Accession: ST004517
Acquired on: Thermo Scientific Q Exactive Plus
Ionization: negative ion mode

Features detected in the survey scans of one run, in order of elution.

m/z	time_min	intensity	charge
354.3012	14.89	4.2e5	1
503.2138	14.89	2.0e5	1
479.3586	14.89	1.5e5	1
628.5516	14.89	1.1e5	1
541.3202	14.89	9.8e4	1
584.2200	14.89	9.0e4	1
412.2888	14.89	8.4e4	1
106.0410	14.90	4.9e5	-
606.2410	14.90	4.3e5	1
367.2638	14.90	9.1e4	1
299.2590	14.92	1.9e5	1
89.0244	14.93	1.9e5	-
375.1846	14.96	2.4e5	1
124.0015	14.97	7.8e5	-
139.9445	14.97	1.8e5	-
106.0410	15.01	8.8e5	1
402.3012	15.02	2.2e5	1
151.9964	15.02	1.8e5	-
251.9480	15.02	1.1e5	-
219.9839	15.02	9.8e4	-
191.0074	15.03	3.9e5	-
298.0056	15.03	1.8e5	-
84.9907	15.04	6.1e5	-
89.0244	15.04	1.9e5	1
173.9784	15.04	1.3e5	-
258.9948	15.04	9.2e4	-
106.0410	15.05	5.1e5	-
101.9808	15.05	4.3e5	-
168.9866	15.05	1.3e5	-
129.9757	15.05	1.1e5	-
152.9781	15.06	1.4e5	-
380.3168	15.08	1.9e5	1
368.3168	15.10	3.9e5	1
453.3332	15.10	8.7e4	1
106.0410	15.12	5.4e5	-
101.9337	15.12	2.8e5	-
116.9208	15.13	4.3e5	-
89.0244	15.14	1.8e5	-
106.0410	15.18	9.0e5	1
481.1568	15.18	1.5e5	1
384.2753	15.18	1.2e5	1
428.3166	15.19	2.4e5	1
146.9659	15.22	1.5e5	-
457.3282	15.23	8.7e4	-
355.1579	15.24	9.7e5	1
99.9258	15.24	6.9e5	1
98.9391	15.24	4.5e5	-
355.3215	15.24	1.9e5	1
380.3166	15.24	1.5e5	1
475.3273	15.24	9.3e4	1
667.4784	15.24	8.6e4	1
101.9336	15.25	1.0e6	1
116.9208	15.25	1.0e6	1
231.9315	15.25	7.8e5	-
113.9261	15.25	4.1e5	-
106.0409	15.25	2.8e5	-
714.5073	15.25	2.5e5	1
102.9319	15.25	2.4e5	-
293.1793	15.25	2.1e5	1
265.1478	15.25	1.9e5	1
339.1996	15.25	1.8e5	1
594.3951	15.25	1.5e5	1
187.9417	15.25	1.5e5	-
114.9339	15.25	1.4e5	-
128.0352	15.25	1.3e5	-
311.1685	15.25	9.0e4	1
465.3039	15.25	8.7e4	1
377.2725	15.25	8.3e4	-
145.9235	15.26	6.2e5	1
142.9289	15.26	2.6e5	-
453.3945	15.26	1.7e5	1
616.5151	15.26	1.6e5	1
467.2774	15.26	1.2e5	1
481.1567	15.26	2.4e5	1
132.9234	15.26	1.2e5	-
457.3282	15.28	9.2e4	1
479.3488	15.29	1.2e5	1
106.0410	15.29	8.6e5	-
84.9907	15.29	2.4e5	-
270.9426	15.29	1.1e5	1
124.0015	15.31	4.0e5	1
191.0074	15.31	1.8e5	1
139.9445	15.31	1.1e5	-
101.9808	15.32	2.6e5	-
146.9659	15.32	1.3e5	-
106.0410	15.38	7.6e5	-
183.9343	15.38	8.7e5	1
146.9659	15.38	8.9e4	-
184.9344	15.38	8.6e4	1
124.0015	15.39	1.8e5	-
101.9807	15.39	1.1e5	-
191.0074	15.39	8.2e4	-
116.9208	15.42	8.7e5	1
381.1736	15.42	6.0e5	1
98.9391	15.42	3.1e5	-
541.3203	15.42	2.5e5	1
467.2776	15.42	1.5e5	-
293.1790	15.42	9.3e4	-
573.4522	15.42	8.8e4	1
265.1478	15.43	1.3e5	1
